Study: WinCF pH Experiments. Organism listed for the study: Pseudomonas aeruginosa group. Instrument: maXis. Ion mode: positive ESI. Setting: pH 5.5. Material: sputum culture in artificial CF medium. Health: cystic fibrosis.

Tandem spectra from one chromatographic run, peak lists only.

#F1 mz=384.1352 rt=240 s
mass: 93.0837 115.9587 125.0699 127.0831 174.0550 177.1165 183.0941 196.0686 211.0887 223.0864 224.0856 239.0820 266.1252 307.1289 317.8352 327.2201 366.1201 384.1377
Abund: 128 160 128 135 215 137 140 142 999 907 149 165 172 140 170 158 227 149

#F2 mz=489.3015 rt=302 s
mass: 120.0962 129.0988 183.0702 189.1444 201.1725 215.1664 261.1546 264.1571 354.3729 392.1935 412.2766 413.2632 415.2728 421.9997 452.2746 470.2805 471.2833 489.2981
Abund: 87 100 101 85 104 81 125 87 88 90 93 411 94 129 94 300 109 999

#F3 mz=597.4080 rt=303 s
mass: 125.0987 132.1025 185.1308 203.1510 227.1449 242.1653 304.1941 319.2392 337.2525 338.2564 370.2328 412.2839 412.3551 413.2862 430.2892 431.2951 459.9597 504.2603
Abund: 140 345 138 138 187 160 136 185 502 134 171 999 140 323 211 173 132 355

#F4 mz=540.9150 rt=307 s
mass: 153.0002 153.0708 154.0066 181.0711 210.0686 256.2793 352.9471 354.9454 379.0338 379.0826 380.0402 381.0323 382.0342 383.0465 444.9165 477.1928 538.9122 540.9176
Abund: 187 156 198 138 276 126 901 999 616 133 157 649 233 159 173 122 387 273

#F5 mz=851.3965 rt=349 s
mass: 86.0990 119.0855 233.1171 278.2223 278.8625 305.1675 331.1514 338.1878 367.2064 410.2575 417.4433 435.0896 437.1964 438.1976 491.2330 495.9185 643.0298 700.9290
Abund: 176 159 137 137 123 161 125 123 137 180 156 149 999 450 149 202 142 140

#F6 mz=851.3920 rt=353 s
mass: 119.0897 120.0897 188.0770 244.2671 256.1516 283.1707 303.1211 394.8512 399.1127 415.2073 416.1401 425.1744 437.1924 438.1980 445.1515 476.2690 549.0056 573.0873
Abund: 121 104 100 97 92 97 107 104 92 151 111 106 999 289 139 100 95 97

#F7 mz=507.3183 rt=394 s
mass: 112.9898 136.1235 184.0787 185.0904 210.0783 211.0844 212.0916 225.1188 236.0939 250.1108 295.2252 307.1952 338.8972 365.3574 461.3726 491.2886 492.2921 507.3164
Abund: 341 314 418 350 699 445 341 341 350 359 500 318 318 327 395 577 373 999

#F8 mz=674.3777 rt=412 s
mass: 132.0807 136.0792 172.1386 184.0819 211.1295 255.1661 280.2745 310.9434 315.1031 345.1387 349.2439 365.1418 381.2590 503.2415 527.3273 528.3237 568.2482 674.3805
Abund: 220 213 206 200 206 216 253 216 733 256 216 223 613 536 266 273 226 999

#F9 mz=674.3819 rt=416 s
mass: 85.0305 172.1398 211.1281 252.0959 267.0926 279.2045 315.1056 333.1240 348.9089 377.1730 381.2612 382.2606 421.2370 432.2375 441.3687 518.5109 527.3127 674.3765
Abund: 140 148 247 146 162 192 999 155 157 238 694 157 155 159 164 157 288 722

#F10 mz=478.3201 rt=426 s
mass: 140.1462 147.0777 167.1394 173.1258 177.1136 181.1066 183.1158 195.0453 279.1906 284.8957 286.1519 289.6969 293.2091 341.3058 379.1591 434.2531 435.2918 478.3211
Abund: 117 97 92 92 119 86 105 91 86 89 99 94 87 256 99 122 89 999

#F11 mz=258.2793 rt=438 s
mass: 93.0712 119.0724 133.0510 136.0886 136.8363 136.9316 146.0597 147.0664 150.0701 154.0705 159.0472 171.1049 175.0632 182.0979 184.1008 188.0714 189.0850 216.1414
Abund: 148 110 206 141 132 107 278 264 110 105 128 116 999 110 110 399 130 193

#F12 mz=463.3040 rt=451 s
mass: 95.0831 109.0316 132.0975 140.0665 147.0635 155.0122 155.0741 156.0732 162.9492 203.0096 210.1836 294.3155 294.3669 295.3275 377.1941 392.2903 412.2731 463.3030
Abund: 73 64 70 57 60 60 58 80 62 59 55 260 69 64 64 73 65 999
